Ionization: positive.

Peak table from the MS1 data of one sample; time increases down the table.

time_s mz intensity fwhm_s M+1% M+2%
616 186.963 4.5e1 12 - -
616 139.990 3.5e1 12 - -
616 154.995 2.2e1 12 - -
617 117.968 1.5e1 5 - -
617 360.319 3.3e1 5 - -
617 733.330 1.0e1 3 - -
617 112.525 9.1e0 4 - -
617 678.382 8.1e0 4 - -
618 115.969 2.8e1 17 - -
618 366.159 2.5e1 9 - -
618 346.304 3.0e1 4 - -
618 366.649 1.2e1 2 - -
619 113.020 1.3e1 4 - -
620 381.268 2.8e1 8 - -
620 135.123 1.6e1 5 - -
621 130.967 3.6e1 6 - -
621 405.361 1.0e1 5 - -
621 151.099 1.0e1 4 - -
621 354.277 3.9e1 10 - -
621 731.298 3.4e1 9 - -
621 169.985 1.4e1 6 - -
622 699.371 5.7e1 10 45 -
622 367.154 5.2e1 9 - -
622 404.341 4.1e1 3 - -
622 354.284 3.8e1 6 - -
622 498.328 1.9e1 3 - -
622 733.303 1.2e1 3 - -
622 366.661 8.1e0 3 - -
622 659.377 5.7e1 3 - -
622 368.153 2.4e1 5 - -
622 571.256 1.5e1 7 - -
622 101.067 9.8e0 3 - -
622 112.513 8.1e0 5 - -
623 159.969 1.3e1 6 - -
624 130.970 4.5e1 27 - -
624 113.017 1.4e1 5 - -
625 404.349 3.6e1 5 - -
625 158.002 1.5e1 7 - -
625 112.517 1.4e1 11 - -
626 181.131 8.1e0 2 - -
628 492.288 1.9e1 4 - -
629 452.254 1.6e1 7 - -
629 113.020 1.4e1 3 - -
629 139.990 3.6e1 8 - -
629 153.984 1.3e1 4 - -
631 100.014 9.1e0 7 - -
631 117.965 9.9e0 6 - -
632 128.954 3.7e1 12 - -
632 241.890 2.0e1 3 - -
632 366.164 9.1e0 4 - -
633 354.284 4.3e1 10 - -
633 367.149 2.6e1 3 - -
634 699.371 5.3e1 10 - -
634 695.430 2.5e1 2 - -
634 700.387 1.9e1 4 - -
634 243.890 1.5e1 7 - -
635 715.364 7.1e0 5 - -
635 112.521 1.4e1 12 - -
636 261.230 3.3e1 7 - -
636 186.962 5.0e1 7 - -
636 115.971 2.2e1 5 - -
637 186.967 4.4e1 5 - -
637 137.988 1.3e1 3 - -
637 156.977 1.5e1 4 - -
637 262.231 8.1e0 5 - -
638 139.989 3.5e1 5 - -
638 367.157 2.9e1 3 - -
638 182.983 2.4e1 4 - -
638 169.980 1.2e1 10 - -
638 269.188 7.1e0 4 - -
639 577.291 1.4e1 4 - -
640 130.016 1.2e1 2 - -
640 186.961 3.7e1 4 - -
641 335.266 3.5e1 4 - -
641 468.321 1.6e1 2 - -
642 492.286 1.9e1 3 - -
642 101.009 1.0e1 6 - -
643 141.960 5.9e1 4 - -
643 140.999 1.8e1 10 - -
643 101.073 1.3e1 6 - -
643 101.507 1.0e1 4 - -
644 128.956 3.5e1 8 - -
644 241.892 1.8e1 9 - -
644 142.994 1.0e1 4 - -
644 245.878 7.1e0 4 - -
645 143.962 3.0e1 11 - -
645 169.980 1.2e1 5 - -
646 111.985 1.5e1 5 - -
646 139.993 3.3e1 8 - -
646 452.255 1.7e1 6 - -
647 159.972 7.6e0 3 - -
648 184.988 3.0e1 5 - -
648 112.519 1.7e1 10 - -
649 102.089 1.2e1 4 - -
649 139.988 3.1e1 5 - -
650 186.965 4.4e1 5 - -
652 520.266 2.0e1 4 - -
652 114.969 8.8e0 3 - -
652 520.281 2.6e1 4 - -
653 111.985 2.0e1 5 - -
